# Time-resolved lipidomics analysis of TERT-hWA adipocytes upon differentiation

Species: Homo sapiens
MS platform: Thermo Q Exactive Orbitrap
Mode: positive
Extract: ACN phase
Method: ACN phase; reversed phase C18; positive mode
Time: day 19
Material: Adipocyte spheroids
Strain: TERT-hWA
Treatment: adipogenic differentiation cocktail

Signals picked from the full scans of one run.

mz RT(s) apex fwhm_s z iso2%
358.3684 151 4.1e4 11 - -
293.2478 151 2.6e4 40 - -
747.5668 151 2.1e4 16 - -
308.2072 151 2.0e4 27 - -
572.7723 151 1.7e4 19 - -
419.3171 154 1.7e5 11 - -
353.2668 154 1.6e5 13 - -
381.2907 154 1.5e5 11 - -
342.3006 154 1.4e5 40 - -
443.2913 154 1.2e5 8 - -
376.3427 154 8.3e4 16 - -
570.3568 154 8.1e4 13 - -
309.2041 154 7.6e4 13 - -
356.3891 154 6.8e4 16 - -
340.2487 154 5.3e4 16 - -
336.2905 154 4.8e4 32 - -
410.3483 154 4.5e4 16 - -
378.8387 154 3.6e4 128 - -
273.2248 154 3.5e4 11 - -
298.2459 154 3.1e4 34 - -
448.8401 154 2.5e4 24 - -
283.8903 154 2.3e4 40 - -
504.7847 154 2.1e4 59 - -
300.8224 154 2.0e4 53 - -
520.3411 157 1.3e5 19 1 -
540.4119 157 9.1e4 11 - -
397.2941 157 6.8e4 11 - -
341.2668 157 5.5e4 11 - -
446.8266 157 3.2e4 136 - -
348.2752 157 3.1e4 19 - -
454.3292 157 2.4e4 42 - -
382.8375 157 2.3e4 99 - -
385.1787 159 1.2e5 19 - -
262.8883 159 9.6e4 230 - -
453.1667 159 4.3e4 21 - -
659.5142 159 4.3e4 96 - -
366.3222 159 4.2e4 13 - -
505.1284 159 3.6e4 16 - -
478.2931 159 3.5e4 16 - -
443.1379 159 3.1e4 16 - -
